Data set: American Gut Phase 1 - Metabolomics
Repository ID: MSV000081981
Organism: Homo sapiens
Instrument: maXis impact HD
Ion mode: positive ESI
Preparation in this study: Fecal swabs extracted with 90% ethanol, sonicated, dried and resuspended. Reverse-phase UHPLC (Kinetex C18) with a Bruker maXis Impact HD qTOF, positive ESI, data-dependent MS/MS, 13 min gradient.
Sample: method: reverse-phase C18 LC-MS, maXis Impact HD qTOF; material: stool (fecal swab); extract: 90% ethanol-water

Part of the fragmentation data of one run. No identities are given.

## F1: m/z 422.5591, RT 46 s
'403.052' '10',
'398.034' '12',
'386.016' '15',
'380.272' '11',
'377.021' '100',
'363.059' '11',
'350.027' '10',
'349.028' '16',
'321.019' '10',
'307.098' '11',
'298.197' '12',
'291.070' '12',
'287.952' '13',
'264.068' '11',
'226.129' '11',
'186.967' '12',
'183.028' '11',
'182.053' '11',
'167.025' '17',
'166.003' '10',
'150.017' '13',
'149.013' '20'

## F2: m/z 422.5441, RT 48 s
'407.109' '28',
'397.032' '79',
'393.977' '25',
'378.461' '21',
'377.024' '50',
'376.401' '31',
'355.070' '28',
'346.062' '23',
'327.951' '25',
'318.144' '25',
'292.993' '22',
'271.998' '44',
'267.007' '21',
'252.949' '25',
'247.936' '23',
'228.987' '21',
'225.898' '21',
'166.084' '37',
'149.014' '31',
'131.001' '100',
'127.036' '24',
'100.989' '21'

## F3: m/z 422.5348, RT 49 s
'415.911' '53',
'399.064' '88',
'386.023' '65',
'382.898' '53',
'377.021' '73',
'362.892' '49',
'330.968' '51',
'315.119' '67',
'299.044' '61',
'298.973' '59',
'274.027' '55',
'250.973' '57',
'247.934' '57',
'238.967' '94',
'235.085' '65',
'229.927' '61',
'185.981' '67',
'172.079' '63',
'149.017' '55',
'131.002' '100',
'120.081' '78',
'106.087' '55'

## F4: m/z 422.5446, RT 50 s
'403.053' '33',
'397.033' '36',
'386.018' '42',
'377.015' '100',
'374.080' '31',
'370.153' '30',
'368.178' '28',
'348.097' '31',
'331.946' '36',
'309.970' '40',
'290.029' '31',
'267.938' '28',
'245.929' '34',
'219.034' '35',
'216.998' '39',
'204.992' '33',
'168.949' '29',
'167.020' '37',
'151.016' '36',
'149.012' '57',
'131.003' '99',
'115.087' '42'

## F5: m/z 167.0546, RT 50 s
'167.055' '17',
'121.083' '18',
'120.081' '100',
'103.053' '4',
'84.958' '5'

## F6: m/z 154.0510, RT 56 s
'154.050' '100',
'148.996' '4',
'143.015' '7',
'130.054' '8',
'129.037' '5',
'100.947' '5',
'95.085' '7'

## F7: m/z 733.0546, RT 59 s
'644.003' '23',
'623.037' '11',
'622.026' '100',
'621.930' '13',
'602.024' '20',
'582.002' '9',
'536.826' '12',
'464.345' '11',
'452.379' '11',
'386.006' '13',
'380.844' '9',
'379.014' '12',
'377.183' '11',
'377.015' '37',
'373.967' '10',
'355.999' '11',
'328.008' '10',
'306.377' '10',
'188.936' '11',
'149.011' '21',
'130.999' '24',
'115.035' '10'

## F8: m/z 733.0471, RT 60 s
'645.028' '6',
'644.036' '12',
'623.054' '8',
'622.035' '100',
'612.187' '6',
'602.019' '12',
'582.015' '9',
'562.017' '7',
'543.000' '6',
'501.983' '7',
'423.049' '7',
'397.029' '7',
'386.028' '9',
'377.024' '9',
'349.002' '8',
'328.007' '7',
'287.949' '7',
'267.923' '8',
'243.959' '9',
'167.025' '14',
'136.062' '7',
'131.000' '7'

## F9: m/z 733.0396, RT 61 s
'644.014' '33',
'623.041' '7',
'622.028' '100',
'621.620' '8',
'617.056' '7',
'602.022' '9',
'579.981' '7',
'540.000' '12',
'521.572' '9',
'425.090' '8',
'423.078' '10',
'385.736' '9',
'377.012' '15',
'376.656' '10',
'348.054' '8',
'347.232' '10',
'345.399' '10',
'336.172' '7',
'290.927' '7',
'248.928' '13',
'167.024' '27',
'131.002' '15'

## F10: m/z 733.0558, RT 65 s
'644.011' '79',
'640.997' '13',
'624.030' '11',
'623.037' '16',
'622.026' '100',
'600.098' '12',
'579.222' '9',
'564.353' '10',
'477.990' '9',
'476.005' '10',
'415.884' '9',
'397.017' '9',
'387.036' '15',
'377.014' '16',
'376.756' '19',
'376.729' '11',
'376.461' '11',
'338.056' '8',
'234.943' '10',
'167.023' '20',
'149.010' '44',
'130.999' '25'

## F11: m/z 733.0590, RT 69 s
'645.003' '18',
'644.010' '86',
'623.030' '18',
'622.027' '100',
'609.052' '14',
'602.017' '65',
'582.010' '19',
'527.917' '14',
'514.961' '14',
'502.993' '11',
'457.979' '12',
'423.037' '11',
'418.017' '11',
'397.036' '25',
'393.948' '16',
'386.020' '11',
'377.018' '82',
'376.748' '19',
'311.950' '14',
'175.066' '13',
'149.012' '30',
'115.034' '10'

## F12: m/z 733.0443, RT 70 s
'697.984' '8',
'644.018' '51',
'641.003' '15',
'623.035' '8',
'622.031' '100',
'617.697' '10',
'602.015' '11',
'520.002' '8',
'477.997' '8',
'397.031' '8',
'386.014' '17',
'377.280' '7',
'377.104' '14',
'377.015' '40',
'376.672' '11',
'349.025' '12',
'235.125' '9',
'218.970' '8',
'167.022' '8',
'149.011' '12',
'130.999' '17',
'120.070' '11'

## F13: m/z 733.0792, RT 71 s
'720.177' '11',
'679.033' '12',
'644.011' '46',
'623.048' '12',
'622.031' '100',
'602.027' '35',
'558.002' '22',
'540.522' '18',
'540.005' '24',
'487.917' '14',
'454.993' '12',
'405.078' '15',
'397.030' '33',
'396.998' '15',
'377.018' '64',
'376.737' '15',
'376.426' '14',
'232.927' '11',
'167.018' '23',
'149.014' '64',
'131.002' '43',
'115.033' '11'

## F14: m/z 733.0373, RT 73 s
'643.999' '33',
'623.040' '31',
'622.028' '100',
'621.140' '15',
'602.023' '24',
'584.010' '11',
'546.313' '10',
'540.010' '17',
'539.999' '13',
'519.997' '12',
'477.980' '12',
'397.035' '10',
'387.030' '10',
'386.025' '9',
'378.018' '9',
'377.023' '50',
'376.756' '9',
'351.956' '9',
'337.013' '12',
'264.928' '10',
'149.010' '22',
'131.003' '18'

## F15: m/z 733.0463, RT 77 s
'677.992' '8',
'650.515' '14',
'643.998' '12',
'641.016' '10',
'622.025' '100',
'619.413' '9',
'603.052' '8',
'602.023' '19',
'540.008' '16',
'438.796' '13',
'411.952' '8',
'397.036' '8',
'383.974' '10',
'381.185' '9',
'377.011' '9',
'376.774' '9',
'307.956' '8',
'295.901' '9',
'149.007' '12',
'130.999' '37',
'115.032' '8',
'113.105' '8'

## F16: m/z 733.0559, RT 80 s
'697.988' '7',
'652.598' '6',
'645.042' '7',
'644.006' '24',
'623.033' '32',
'622.031' '100',
'621.948' '6',
'602.023' '15',
'524.247' '6',
'522.009' '7',
'476.000' '7',
'413.971' '8',
'397.973' '8',
'386.022' '29',
'379.840' '6',
'377.016' '17',
'331.962' '8',
'209.953' '7',
'149.013' '16',
'131.002' '14',
'130.984' '7',
'112.990' '7'

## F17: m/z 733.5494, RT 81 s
'679.553' '14',
'644.017' '100',
'630.989' '16',
'623.041' '19',
'622.035' '100',
'616.482' '13',
'602.027' '27',
'579.065' '14',
'566.868' '18',
'509.379' '13',
'488.415' '15',
'477.984' '14',
'385.267' '14',
'383.343' '13',
'378.019' '15',
'377.712' '18',
'377.010' '49',
'351.969' '19',
'252.928' '21',
'149.010' '35',
'130.998' '15',
'115.037' '19'

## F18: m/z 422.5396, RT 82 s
'390.717' '25',
'386.030' '48',
'377.016' '100',
'376.420' '21',
'355.960' '32',
'333.943' '29',
'331.224' '21',
'297.988' '22',
'294.961' '25',
'286.934' '25',
'249.989' '19',
'246.919' '21',
'230.931' '23',
'229.923' '42',
'225.933' '20',
'212.936' '20',
'167.023' '53',
'149.012' '86',
'133.000' '25',
'130.992' '24',
'116.985' '22',
'112.990' '58'

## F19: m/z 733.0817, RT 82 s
'654.810' '12',
'645.049' '9',
'644.005' '29',
'643.956' '7',
'642.009' '12',
'624.033' '9',
'623.032' '12',
'622.031' '100',
'603.010' '8',
'602.022' '20',
'540.991' '8',
'477.990' '14',
'397.050' '12',
'386.030' '16',
'380.810' '8',
'377.018' '26',
'321.111' '8',
'192.922' '7',
'167.024' '14',
'149.010' '26',
'130.999' '43',
'130.913' '7'

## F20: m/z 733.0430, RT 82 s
'644.016' '49',
'641.005' '8',
'634.981' '11',
'623.031' '36',
'622.026' '100',
'602.020' '20',
'542.249' '11',
'541.015' '9',
'477.990' '8',
'397.030' '12',
'385.991' '8',
'382.966' '10',
'378.025' '9',
'377.018' '36',
'338.735' '8',
'333.949' '10',
'282.145' '8',
'265.287' '12',
'232.972' '7',
'149.014' '25',
'131.004' '11',
'115.034' '18'

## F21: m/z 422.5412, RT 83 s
'404.466' '25',
'382.210' '36',
'377.011' '80',
'376.747' '33',
'376.697' '35',
'369.958' '33',
'366.957' '25',
'352.951' '32',
'351.036' '25',
'346.152' '30',
'307.156' '40',
'289.942' '26',
'240.095' '35',
'227.925' '32',
'227.204' '26',
'175.037' '48',
'167.026' '100',
'161.984' '24',
'149.012' '55',
'128.149' '24',
'123.044' '26',
'110.075' '26'

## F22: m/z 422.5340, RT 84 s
'414.148' '19',
'377.694' '14',
'377.022' '28',
'376.454' '15',
'376.222' '14',
'371.113' '11',
'362.065' '12',
'357.018' '18',
'355.135' '11',
'318.015' '21',
'316.942' '12',
'245.029' '16',
'204.973' '15',
'169.033' '15',
'167.023' '54',
'150.013' '15',
'149.012' '100',
'139.995' '13',
'132.994' '16',
'131.001' '31',
'89.057' '14',
'82.986' '19'

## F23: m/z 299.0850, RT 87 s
'282.119' '10',
'281.193' '6',
'281.082' '6',
'257.072' '6',
'253.067' '8',
'250.931' '7',
'250.090' '6',
'235.152' '9',
'229.132' '9',
'167.062' '10',
'154.107' '6',
'150.022' '7',
'149.011' '12',
'136.062' '100',
'135.114' '7',
'125.099' '7',
'120.081' '12',
'89.060' '5',
'84.041' '10',
'83.021' '7'

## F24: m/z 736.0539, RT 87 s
'670.140' '12',
'669.895' '11',
'654.172' '12',
'644.010' '100',
'623.032' '30',
'622.025' '100',
'599.513' '10',
'550.617' '16',
'540.001' '26',
'466.521' '13',
'397.027' '21',
'388.776' '14',
'386.015' '12',
'377.465' '10',
'377.019' '87',
'367.020' '11',
'349.256' '10',
'347.101' '12',
'289.937' '21',
'167.020' '10',
'149.011' '27',
'130.994' '14'

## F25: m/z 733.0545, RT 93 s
'713.978' '6',
'683.226' '7',
'644.019' '44',
'623.033' '19',
'622.079' '7',
'622.025' '100',
'611.438' '7',
'532.820' '7',
'477.993' '15',
'430.165' '5',
'386.023' '7',
'377.015' '30',
'370.739' '6',
'348.999' '7',
'289.945' '8',
'220.244' '10',
'167.015' '12',
'158.928' '6',
'151.008' '7',
'149.012' '15',
'131.002' '17',
'115.035' '11'

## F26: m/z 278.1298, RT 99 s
'259.968' '11',
'259.116' '100',
'258.794' '12',
'233.063' '13',
'232.016' '15',
'221.017' '12',
'214.126' '14',
'207.063' '21',
'206.048' '24',
'200.914' '17',
'184.986' '17',
'177.010' '14',
'173.942' '15',
'172.059' '10',
'149.029' '16',
'148.990' '12',
'129.134' '19',
'118.087' '34',
'117.074' '18',
'116.070' '46',
'91.050' '15',
'88.077' '20'

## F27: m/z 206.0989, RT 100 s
'206.103' '4',
'189.074' '5',
'189.012' '4',
'188.070' '100',
'170.058' '10',
'163.937' '4',
'163.026' '4',
'161.045' '6',
'160.096' '4',
'159.091' '12',
'156.965' '5',
'147.051' '4',
'146.059' '41',
'144.082' '18',
'143.075' '12',
'142.066' '3',
'133.074' '3',
'118.063' '9',
'117.071' '7',
'115.057' '4',
'80.949' '3'

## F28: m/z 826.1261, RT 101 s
'714.422' '10',
'713.985' '9',
'662.964' '10',
'644.005' '18',
'643.932' '8',
'630.518' '8',
'623.005' '11',
'622.414' '11',
'622.027' '100',
'572.153' '9',
'541.013' '22',
'540.011' '16',
'521.198' '10',
'517.091' '8',
'506.840' '10',
'476.939' '9',
'420.452' '11',
'340.411' '9',
'313.863' '8',
'257.927' '8',
'246.923' '8',
'188.068' '17'

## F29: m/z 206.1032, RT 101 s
'189.077' '15',
'188.072' '100',
'170.062' '8',
'160.075' '4',
'159.089' '8',
'146.059' '47',
'144.079' '9',
'143.073' '4',
'142.071' '3',
'132.084' '7',
'130.066' '3',
'118.063' '27',
'117.063' '5',
'115.056' '6'

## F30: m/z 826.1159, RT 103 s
'756.867' '9',
'734.997' '8',
'700.213' '8',
'687.862' '16',
'683.990' '9',
'623.026' '41',
'622.030' '100',
'621.602' '9',
'540.011' '8',
'528.422' '11',
'465.016' '12',
'456.010' '10',
'450.498' '10',
'393.964' '8',
'314.946' '9',
'291.922' '7',
'221.861' '9',
'206.112' '11',
'205.095' '29',
'189.070' '20',
'188.071' '61',
'159.093' '7'

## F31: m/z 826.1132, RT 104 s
'824.345' '5',
'681.959' '6',
'644.020' '9',
'623.036' '20',
'622.991' '6',
'622.030' '100',
'541.016' '6',
'490.746' '6',
'483.243' '10',
'477.984' '11',
'475.994' '7',
'442.938' '7',
'352.959' '6',
'349.943' '5',
'331.917' '7',
'316.173' '8',
'280.982' '6',
'261.925' '6',
'227.922' '7',
'205.096' '36',
'189.076' '12',
'188.070' '10'

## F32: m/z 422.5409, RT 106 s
'420.237' '23',
'405.182' '19',
'386.027' '19',
'379.194' '18',
'377.372' '19',
'377.021' '65',
'376.082' '33',
'285.112' '24',
'274.978' '20',
'263.952' '21',
'255.144' '24',
'235.846' '18',
'229.116' '22',
'227.990' '20',
'223.043' '17',
'204.973' '20',
'198.041' '30',
'167.025' '91',
'150.015' '30',
'149.012' '98',
'131.002' '100',
'74.973' '23'

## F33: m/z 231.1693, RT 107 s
'231.172' '100',
'226.076' '7',
'213.122' '8',
'212.032' '9',
'209.097' '9',
'209.037' '8',
'200.989' '8',
'195.860' '9',
'189.972' '6',
'185.166' '6',
'184.935' '12',
'166.943' '6',
'154.976' '9',
'134.021' '11',
'132.103' '8',
'114.061' '16',
'86.095' '32'

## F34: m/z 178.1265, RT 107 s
'178.123' '100',
'172.947' '7',
'167.064' '7',
'167.002' '5',
'156.035' '6',
'154.054' '10',
'149.013' '16',
'120.042' '11',
'119.049' '26',
'115.073' '8',
'114.969' '7',
'114.949' '4',
'112.989' '5',
'91.056' '8'

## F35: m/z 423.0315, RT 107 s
'386.024' '76',
'377.017' '100',
'376.961' '53',
'375.059' '35',
'374.967' '33',
'368.073' '65',
'342.113' '42',
'329.951' '31',
'290.842' '29',
'285.957' '42',
'282.081' '40',
'269.930' '36',
'246.921' '39',
'228.895' '44',
'185.942' '43',
'167.015' '36',
'151.036' '36',
'149.011' '76',
'136.922' '39',
'123.987' '40',
'116.070' '64',
'101.098' '50'

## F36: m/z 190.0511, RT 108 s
'190.049' '100',
'176.121' '9',
'167.979' '11',
'166.980' '8',
'137.059' '6',
'127.041' '7',
'113.967' '6'

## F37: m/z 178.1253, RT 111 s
'178.122' '100',
'175.120' '7',
'168.023' '8',
'167.023' '23',
'166.039' '11',
'165.044' '7',
'154.817' '5',
'149.011' '33',
'146.958' '10',
'131.000' '31',
'119.048' '19',
'113.043' '10'

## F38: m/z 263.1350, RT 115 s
'263.136' '33',
'261.131' '100',
'243.924' '5',
'237.009' '6',
'234.995' '4',
'228.132' '4',
'188.932' '5',
'187.990' '9',
'118.067' '6',
'83.082' '7'

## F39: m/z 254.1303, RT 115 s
'239.146' '70',
'236.115' '9',
'235.203' '10',
'228.186' '10',
'207.123' '49',
'207.098' '8',
'195.124' '22',
'191.091' '10',
'177.118' '16',
'168.061' '7',
'154.056' '7',
'148.060' '7',
'147.063' '17',
'141.955' '8',
'133.082' '28',
'131.065' '10',
'126.043' '10',
'121.085' '16',
'103.038' '40',
'89.060' '100',
'83.062' '14',
'79.051' '9'

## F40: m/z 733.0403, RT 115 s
'643.994' '25',
'641.510' '19',
'641.010' '42',
'623.028' '18',
'622.040' '100',
'621.384' '13',
'592.954' '11',
'540.007' '18',
'461.165' '9',
'456.006' '13',
'410.945' '9',
'393.963' '9',
'387.312' '11',
'377.016' '17',
'353.033' '12',
'340.245' '11',
'331.036' '12',
'248.978' '8',
'243.937' '13',
'149.012' '18',
'136.059' '9',
'131.002' '13'

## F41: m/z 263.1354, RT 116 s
'263.136' '27',
'261.130' '100',
'246.073' '6',
'210.991' '3',
'205.191' '4',
'201.086' '5',
'174.053' '3',
'171.015' '4',
'170.073' '4',
'154.941' '5',
'148.978' '4',
'123.029' '6',
'84.078' '5'

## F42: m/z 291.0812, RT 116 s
'291.081' '53',
'289.089' '100',
'289.027' '8',
'273.098' '7',
'272.097' '8',
'271.085' '8',
'253.132' '9',
'247.059' '6',
'233.985' '7',
'231.003' '7',
'221.074' '7',
'197.005' '7',
'195.051' '13',
'179.126' '7',
'173.134' '8',
'163.068' '8',
'160.039' '9',
'159.096' '11',
'143.110' '7',
'139.039' '7',
'130.087' '6',
'123.047' '9'

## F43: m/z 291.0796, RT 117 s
'291.083' '49',
'289.092' '100',
'289.021' '9',
'283.914' '8',
'265.088' '8',
'265.016' '11',
'260.136' '13',
'252.091' '11',
'250.960' '7',
'246.030' '10',
'245.033' '8',
'231.087' '22',
'202.157' '8',
'200.001' '9',
'195.055' '8',
'187.110' '7',
'181.108' '8',
'177.042' '7',
'171.089' '8',
'163.977' '8',
'152.100' '8',
'133.062' '7'

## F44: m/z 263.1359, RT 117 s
'263.138' '34',
'261.168' '4',
'261.131' '100',
'261.091' '4',
'143.077' '4'

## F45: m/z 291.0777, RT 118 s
'289.090' '100',
'289.053' '14',
'282.919' '8',
'275.132' '5',
'273.130' '6',
'265.104' '6',
'259.046' '6',
'249.038' '11',
'231.077' '6',
'222.086' '12',
'219.057' '5',
'192.985' '6',
'189.044' '5',
'188.173' '7',
'182.076' '5',
'179.060' '9',
'159.033' '8',
'158.975' '6',
'145.020' '9',
'136.065' '6',
'132.101' '6',
'123.051' '8'

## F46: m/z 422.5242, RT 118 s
'413.982' '25',
'380.830' '20',
'377.014' '100',
'376.456' '22',
'375.133' '21',
'329.964' '22',
'287.954' '18',
'267.977' '23',
'248.985' '23',
'248.913' '22',
'223.042' '20',
'209.980' '25',
'206.052' '20',
'187.077' '24',
'174.055' '18',
'167.025' '20',
'165.936' '18',
'149.013' '92',
'131.089' '18',
'131.005' '41',
'100.994' '24',
'82.983' '21'

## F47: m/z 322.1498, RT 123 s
'322.153' '30',
'320.110' '4',
'313.157' '6',
'312.927' '4',
'304.145' '7',
'303.244' '5',
'303.141' '100',
'291.967' '5',
'261.125' '4',
'251.117' '5',
'250.986' '4',
'247.003' '9',
'230.089' '5',
'229.019' '5',
'199.008' '4',
'195.095' '5',
'190.970' '7',
'181.007' '5',
'175.120' '5',
'133.027' '5',
'125.035' '4',
'120.081' '4'

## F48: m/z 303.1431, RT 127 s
'303.140' '100',
'301.140' '7',
'301.099' '10',
'295.069' '6',
'287.030' '11',
'259.021' '7',
'243.182' '6',
'241.113' '6',
'208.008' '7',
'202.872' '9',
'192.035' '6',
'187.077' '8',
'158.120' '7',
'157.042' '8',
'155.070' '9',
'153.053' '8',
'152.069' '6',
'143.120' '8',
'140.007' '7',
'129.069' '7',
'115.033' '6',
'87.045' '7'

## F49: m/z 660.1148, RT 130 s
'509.020' '8',
'473.077' '6',
'472.072' '14',
'471.074' '61',
'455.062' '6',
'454.057' '14',
'453.060' '100',
'301.047' '5',
'300.041' '11',
'282.029' '65',
'273.025' '7',
'264.019' '46',
'256.054' '5',
'254.033' '16',
'246.005' '15',
'239.037' '6',
'238.034' '5',
'210.045' '12',
'208.058' '7',
'192.035' '8',
'190.051' '9',
'162.056' '16'

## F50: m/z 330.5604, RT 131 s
'289.092' '30',
'282.028' '90',
'275.105' '20',
'271.143' '15',
'265.137' '12',
'244.092' '16',
'229.058' '15',
'222.010' '16',
'208.061' '29',
'202.014' '17',
'191.055' '12',
'187.142' '33',
'175.086' '12',
'174.020' '12',
'172.097' '13',
'166.040' '14',
'164.069' '14',
'162.057' '100',
'144.081' '13',
'122.063' '15',
'114.063' '18',
'110.070' '16'

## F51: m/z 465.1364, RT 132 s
'465.139' '100',
'462.539' '8',
'462.241' '10',
'422.505' '13',
'397.042' '8',
'392.860' '8',
'380.708' '12',
'359.127' '9',
'313.123' '8',
'291.984' '10',
'291.072' '9',
'284.180' '9',
'283.184' '8',
'283.091' '8',
'282.030' '14',
'276.879' '8',
'206.116' '9',
'196.061' '8',
'193.093' '10',
'181.045' '8',
'151.050' '8',
'131.064' '9'

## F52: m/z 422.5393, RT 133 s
'420.236' '53',
'403.215' '37',
'397.031' '34',
'386.012' '32',
'377.014' '57',
'376.898' '52',
'362.198' '37',
'355.956' '38',
'299.976' '38',
'283.170' '30',
'279.224' '32',
'261.163' '35',
'245.937' '44',
'224.059' '33',
'218.040' '33',
'184.063' '36',
'167.033' '50',
'167.016' '32',
'136.071' '29',
'132.006' '30',
'131.001' '100',
'112.110' '39'

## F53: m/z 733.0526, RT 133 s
'731.264' '16',
'644.006' '43',
'628.695' '13',
'622.026' '100',
'609.304' '12',
'602.021' '15',
'581.238' '16',
'501.139' '13',
'448.071' '14',
'429.522' '15',
'417.934' '13',
'377.023' '28',
'376.465' '12',
'344.062' '14',
'328.158' '12',
'292.922' '17',
'267.943' '15',
'263.954' '12',
'245.933' '15',
'167.031' '19',
'147.065' '13',
'131.000' '34'

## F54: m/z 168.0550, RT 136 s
'168.054' '100',
'163.023' '3',
'162.016' '3',
'155.050' '8',
'151.089' '5',
'148.057' '15',
'147.032' '5',
'146.042' '5',
'145.016' '3',
'143.996' '7',
'139.052' '23',
'135.049' '3',
'133.034' '3',
'133.012' '3',
'132.982' '8',
'126.046' '7',
'125.984' '4',
'114.967' '4',
'84.959' '6'

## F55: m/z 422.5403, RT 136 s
'405.104' '16',
'377.179' '18',
'377.021' '100',
'376.977' '19',
'372.007' '15',
'367.187' '20',
'346.963' '19',
'336.990' '21',
'336.922' '26',
'329.047' '19',
'323.130' '25',
'316.148' '23',
'268.919' '16',
'249.946' '16',
'230.907' '17',
'219.109' '16',
'180.082' '19',
'167.024' '42',
'162.961' '20',
'149.008' '27',
'130.998' '22',
'86.095' '15'

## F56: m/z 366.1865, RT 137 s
'366.184' '41',
'349.162' '4',
'348.173' '12',
'347.164' '100',
'345.843' '4',
'335.694' '5',
'324.187' '5',
'324.158' '7',
'321.186' '5',
'321.114' '5',
'318.108' '5',
'317.110' '5',
'310.180' '5',
'268.058' '5',
'238.055' '6',
'229.839' '6',
'220.142' '5',
'219.151' '5',
'187.035' '6',
'125.062' '5',
'114.090' '5',
'84.040' '6'

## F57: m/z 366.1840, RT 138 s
'366.184' '39',
'363.165' '5',
'349.170' '11',
'349.140' '6',
'348.169' '19',
'347.167' '100',
'321.124' '17',
'318.135' '5',
'300.174' '7',
'277.072' '6',
'262.092' '5',
'261.926' '5',
'234.122' '6',
'196.117' '7',
'184.988' '6',
'178.086' '5',
'163.029' '8',
'155.078' '5',
'145.055' '6',
'137.070' '7',
'126.096' '8',
'120.084' '5'

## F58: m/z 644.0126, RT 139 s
'644.009' '100',
'641.293' '10',
'640.994' '11',
'629.207' '12',
'627.302' '9',
'622.026' '8',
'591.291' '8',
'562.180' '8',
'542.896' '10',
'534.630' '9',
'467.071' '8',
'417.212' '9',
'395.244' '8',
'346.032' '8',
'335.119' '9',
'334.058' '8',
'330.108' '11',
'289.018' '13',
'282.033' '8',
'277.722' '8',
'173.081' '8',
'166.052' '10'

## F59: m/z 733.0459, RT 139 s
'679.110' '14',
'655.249' '12',
'644.007' '41',
'636.486' '21',
'623.015' '14',
'622.031' '100',
'610.934' '12',
'602.022' '18',
'540.006' '21',
'479.459' '19',
'457.061' '13',
'420.146' '12',
'410.049' '12',
'386.031' '21',
'385.032' '13',
'380.071' '13',
'249.968' '12',
'187.031' '12',
'167.021' '27',
'149.014' '21',
'143.045' '12',
'131.002' '21'

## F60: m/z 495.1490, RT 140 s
'495.147' '100',
'493.174' '10',
'440.510' '7',
'418.050' '9',
'413.138' '9',
'398.054' '7',
'394.238' '7',
'377.198' '7',
'376.201' '7',
'375.195' '8',
'327.152' '9',
'239.114' '10',
'227.124' '8',
'213.149' '8',
'193.098' '8',
'176.067' '8',
'175.149' '7',
'169.061' '10',
'167.023' '8',
'153.084' '7',
'151.111' '7',
'107.047' '8'
